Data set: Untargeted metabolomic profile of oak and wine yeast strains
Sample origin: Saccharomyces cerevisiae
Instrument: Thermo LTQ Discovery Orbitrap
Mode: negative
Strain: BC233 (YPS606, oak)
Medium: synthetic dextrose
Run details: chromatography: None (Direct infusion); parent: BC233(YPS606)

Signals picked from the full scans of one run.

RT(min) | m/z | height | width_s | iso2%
0.24 | 173.094 | 4.1e4 | 8 | -
0.24 | 260.874 | 2.8e4 | 4 | -
0.24 | 287.977 | 2.5e4 | 4 | -
0.25 | 143.035 | 1.6e5 | 13 | -
0.25 | 131.035 | 5.9e4 | 13 | -
0.25 | 149.046 | 5.6e4 | 9 | -
0.25 | 486.011 | 5.4e4 | 4 | -
0.25 | 104.036 | 5.3e4 | 9 | -
0.25 | 225.062 | 4.5e4 | 4 | -
0.25 | 116.929 | 3.1e4 | 6 | -
0.26 | 161.046 | 2.1e5 | 10 | -
0.26 | 320.988 | 2.9e4 | 2 | -
0.26 | 196.946 | 2.5e4 | 2 | -
0.27 | 142.976 | 6.0e4 | 10 | -
0.27 | 218.878 | 5.0e4 | 4 | -
0.28 | 179.057 | 1.5e6 | 7 | -
0.28 | 119.035 | 2.5e5 | 14 | -
0.28 | 158.971 | 1.1e5 | 5 | -
0.28 | 216.124 | 5.3e4 | 6 | -
0.28 | 196.963 | 5.3e4 | 9 | -
0.28 | 268.860 | 5.1e4 | 4 | -
0.28 | 240.881 | 4.6e4 | 4 | -
0.28 | 256.855 | 3.6e4 | 8 | -
0.28 | 311.296 | 3.4e4 | 9 | -
0.28 | 288.983 | 3.2e4 | 5 | -
0.28 | 99.008 | 3.0e4 | 4 | -
0.28 | 221.013 | 2.6e4 | 3 | -
0.28 | 142.997 | 2.3e4 | 3 | -
0.29 | 281.108 | 1.0e5 | 9 | -
0.29 | 167.044 | 6.9e4 | 7 | -
0.29 | 216.956 | 4.5e4 | 4 | -
0.29 | 96.978 | 4.3e4 | 29 | -
0.29 | 290.843 | 3.8e4 | 2 | -
0.29 | 128.960 | 3.6e4 | 10 | -
0.29 | 87.489 | 2.2e4 | 4 | -
0.30 | 205.053 | 5.9e4 | 12 | -
0.30 | 252.886 | 4.0e4 | 7 | -
0.30 | 680.243 | 4.0e4 | 5 | -
0.31 | 699.849 | 4.2e4 | 3 | -
0.31 | 250.146 | 3.5e4 | 3 | -
0.32 | 95.981 | 4.9e4 | 9 | -
0.32 | 330.864 | 4.0e4 | 11 | -
0.32 | 230.914 | 2.5e4 | 12 | -
0.32 | 317.342 | 2.7e4 | 3 | -
0.34 | 304.849 | 7.2e4 | 14 | -
0.34 | 154.916 | 4.2e4 | 9 | -
0.35 | 157.028 | 5.4e4 | 10 | -
0.36 | 94.981 | 1.3e6 | 9 | -
0.36 | 160.950 | 2.5e5 | 7 | -
0.36 | 103.040 | 1.8e5 | 13 | -
0.36 | 116.960 | 1.7e5 | 7 | -
0.36 | 173.105 | 1.4e5 | 17 | -
0.36 | 159.007 | 1.2e5 | 10 | -
0.36 | 318.864 | 8.4e4 | 7 | -
0.36 | 138.028 | 6.4e4 | 5 | -
0.36 | 274.868 | 4.0e4 | 6 | -
0.37 | 157.064 | 1.1e5 | 11 | -
0.37 | 115.017 | 1.0e5 | 9 | -
0.37 | 198.906 | 6.3e4 | 9 | -
0.37 | 358.800 | 5.9e4 | 9 | -
0.37 | 220.888 | 7.4e5 | 13 | -
0.37 | 236.861 | 2.6e5 | 10 | -
0.37 | 180.989 | 1.8e5 | 21 | -
0.37 | 210.914 | 1.6e5 | 16 | -
0.37 | 342.826 | 1.4e5 | 6 | -
0.37 | 302.927 | 1.3e5 | 11 | -
0.37 | 320.844 | 1.0e5 | 7 | -
0.37 | 318.901 | 6.9e4 | 12 | -
0.37 | 195.087 | 6.9e4 | 13 | -
0.37 | 270.849 | 6.7e4 | 8 | -
0.37 | 211.061 | 5.2e4 | 7 | -
0.37 | 270.881 | 4.5e4 | 22 | -
0.37 | 354.831 | 4.3e4 | 11 | -
0.37 | 338.858 | 3.4e4 | 6 | -
0.38 | 192.994 | 1.4e5 | 10 | -
0.38 | 254.875 | 1.3e5 | 11 | -
0.38 | 302.891 | 1.1e5 | 13 | -
0.38 | 172.930 | 5.4e4 | 22 | -
0.38 | 336.817 | 3.8e4 | 3 | -
0.38 | 230.950 | 3.7e4 | 8 | -
0.38 | 150.948 | 3.5e4 | 11 | -
0.38 | 269.249 | 3.5e4 | 4 | -
0.38 | 348.827 | 3.4e4 | 5 | -
0.38 | 304.925 | 2.5e4 | 3 | -
0.39 | 192.904 | 4.7e4 | 15 | -
0.39 | 114.981 | 4.6e4 | 9 | -
0.39 | 308.891 | 3.3e4 | 5 | -
0.39 | 327.301 | 3.0e4 | 3 | -
0.39 | 57.035 | 2.2e4 | 4 | -
0.39 | 66.086 | 2.2e4 | 6 | -
0.40 | 156.945 | 4.1e4 | 9 | -
0.40 | 147.068 | 3.7e4 | 11 | -
0.41 | 276.854 | 1.2e5 | 9 | -
0.41 | 222.886 | 9.3e4 | 14 | -
0.41 | 304.870 | 8.7e4 | 8 | -
0.41 | 238.860 | 6.7e4 | 9 | -
0.41 | 262.878 | 3.8e4 | 9 | -
0.41 | 295.264 | 2.9e4 | 6 | -
0.41 | 228.932 | 2.7e4 | 3 | -
0.41 | 260.880 | 2.0e5 | 17 | -
